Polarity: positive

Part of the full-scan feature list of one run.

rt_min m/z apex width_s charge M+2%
17.55 616.585 5.6e1 7 - -
17.55 623.629 5.4e1 7 - -
17.55 580.577 9.0e1 7 - -
17.55 692.685 5.8e1 6 - -
17.55 607.600 5.8e1 7 - -
17.56 634.628 9.0e1 22 - -
17.56 338.347 6.6e1 16 - -
17.56 182.195 5.9e1 67 - -
17.56 548.522 5.4e1 8 - -
17.57 662.647 8.6e1 4 - -
17.58 171.188 1.1e2 3 - -
17.58 100.114 5.6e1 4 - -
17.59 603.556 5.7e1 10 - -
17.60 616.572 5.6e1 4 - -
17.61 621.607 6.0e1 4 - -
17.63 650.645 7.8e1 9 - -
17.63 662.652 7.3e1 6 - -
17.64 226.957 8.7e1 9 - -
17.64 566.559 6.9e1 4 - -
17.64 265.972 6.3e1 8 - -
17.64 633.601 5.8e1 3 - -
17.65 578.567 8.6e1 28 1 -
17.66 604.573 7.2e1 7 - -
17.66 676.661 6.5e1 6 - -
17.66 595.593 6.0e1 7 - -
17.66 649.644 5.8e1 16 - -
17.66 646.625 7.2e1 7 - -
17.67 594.590 8.3e1 3 - -
17.67 648.635 8.1e1 8 - -
17.67 605.573 6.5e1 7 - -
17.67 674.648 6.3e1 6 - -
17.67 688.671 5.4e1 5 - -
17.68 652.661 7.1e1 4 - -
17.68 619.594 7.0e1 7 - -
17.68 548.523 5.6e1 4 - -
17.69 552.551 7.4e1 22 - -
17.69 692.685 7.1e1 6 - -
17.69 647.624 5.8e1 5 - -
17.69 589.538 5.8e1 6 - -
17.69 628.578 5.3e1 15 - -
17.70 580.586 8.1e1 6 - -
17.70 610.622 7.5e1 11 - -
17.70 690.675 6.2e1 9 - -
17.70 633.612 5.4e1 3 - -
17.71 564.551 8.2e1 61 - -
17.71 630.596 7.5e1 27 - -
17.72 609.614 7.3e1 8 - -
17.72 616.581 7.0e1 5 - -
17.72 593.575 6.9e1 7 - -
17.72 660.648 6.7e1 6 - -
17.72 623.620 6.2e1 7 - -
17.72 694.679 5.7e1 5 - -
17.72 673.625 5.4e1 6 - -
17.72 577.554 5.3e1 5 - -
17.72 596.607 7.7e1 13 - -
17.72 633.604 7.0e1 5 - -
17.72 603.565 6.0e1 7 - -
17.72 577.544 5.7e1 11 - -
17.73 592.584 8.8e1 14 - -
17.73 602.563 6.4e1 6 - -
17.73 576.549 6.0e1 5 - -
17.74 608.610 9.8e1 4 - -
17.74 580.575 8.0e1 10 - -
17.74 645.600 5.9e1 12 - -
17.74 576.556 5.8e1 9 - -
17.74 593.583 5.7e1 13 - -
17.74 550.534 5.6e1 9 - -
17.74 565.546 5.4e1 13 - -
17.75 650.653 7.7e1 8 - -
17.75 607.592 7.5e1 10 - -
17.75 664.660 7.5e1 7 - -
17.75 644.612 6.7e1 9 - -
17.75 605.581 6.3e1 8 - -
17.75 595.602 6.2e1 7 - -
17.75 645.609 5.8e1 5 - -
17.75 673.637 5.3e1 13 - -
17.76 622.628 9.1e1 6 - -
17.76 604.586 7.0e1 4 - -
17.76 660.636 6.8e1 8 - -
17.76 638.652 6.8e1 7 - -
17.76 637.640 6.1e1 3 - -
17.76 591.569 6.0e1 6 - -
17.76 587.525 5.9e1 15 - -
17.76 619.599 5.8e1 7 - -
17.77 636.640 9.1e1 47 - -
17.77 634.631 9.0e1 8 - -
17.77 566.567 7.7e1 22 - -
17.77 635.623 6.7e1 17 - -
17.77 631.590 6.2e1 12 - -
17.77 554.562 6.0e1 7 1 -
17.77 567.559 5.6e1 5 - -
17.77 676.670 5.6e1 3 - -
17.77 594.597 8.6e1 6 - -
17.77 618.593 8.5e1 14 - -
17.77 568.585 6.6e1 11 - -
17.77 582.602 6.1e1 3 - -
17.77 672.639 6.0e1 18 - -
17.77 579.563 5.5e1 8 - -
17.78 590.566 7.4e1 21 - -
17.78 647.628 6.6e1 4 - -
17.78 589.550 5.4e1 11 - -
17.80 144.983 5.3e2 15 - -
17.80 146.984 2.7e2 9 - -
17.80 103.958 2.0e2 5 - -
17.81 486.827 4.2e2 2 - -
17.81 488.830 2.7e2 3 - -
17.82 149.957 3.6e2 2 - -
17.82 299.892 2.5e2 3 - -
17.82 305.883 1.4e2 2 - -
17.82 190.987 8.7e1 2 - -
17.82 102.510 8.2e1 2 - -
17.82 312.895 6.6e1 2 - -
17.82 304.897 6.5e1 4 - -
17.83 182.972 2.7e2 4 - -
17.83 115.969 1.4e2 3 - -
17.83 223.994 1.2e2 5 - -
17.83 137.969 6.1e1 4 - -
17.83 270.893 9.5e1 4 - -
17.84 241.888 4.4e2 6 1 -
17.84 169.985 6.0e1 5 - -
17.88 213.895 1.0e2 6 - -
17.88 313.819 7.2e1 3 - -
17.88 239.897 6.8e1 6 - -
17.89 131.935 9.4e1 3 - -
17.89 253.914 5.6e1 4 - -
17.91 199.983 8.1e1 4 - -
17.92 275.892 5.9e1 4 - -
17.94 158.963 4.9e2 18 - -
17.94 110.020 2.2e2 13 - -
17.94 128.955 2.0e2 19 - -
17.94 147.972 7.5e1 12 - -
17.94 139.970 6.3e1 3 - -
17.94 169.985 6.2e1 8 - -
17.95 169.981 6.1e1 6 - -
17.95 112.961 5.7e1 16 - -
17.96 182.987 1.9e2 10 - -
17.96 171.998 7.1e1 10 - -
17.96 149.957 5.5e1 8 - -
17.97 111.984 1.1e2 11 - -
17.98 130.970 2.8e2 19 - -
17.99 154.994 1.6e2 14 - -
17.99 114.971 6.7e1 6 - -
17.99 453.794 6.1e1 7 - -
17.99 159.972 7.9e1 25 - -
17.99 142.964 6.1e1 6 - -
17.99 156.971 5.3e1 5 - -
18.00 453.788 6.5e1 5 - -
18.05 113.963 6.0e2 30 - -
18.05 408.793 8.1e1 18 - -
18.07 141.959 6.2e2 45 - -
18.09 139.968 6.3e1 10 - -
18.11 114.971 7.3e1 22 - -
18.13 139.969 6.7e1 20 - -
18.15 287.896 1.1e2 18 - -
18.15 363.798 7.1e1 18 - -
18.17 246.869 1.8e2 22 - -
18.19 186.961 7.3e1 4 - -
18.22 142.966 6.8e1 41 - -
18.26 186.963 6.9e1 6 - -
18.52 128.955 6.1e1 33 1 -
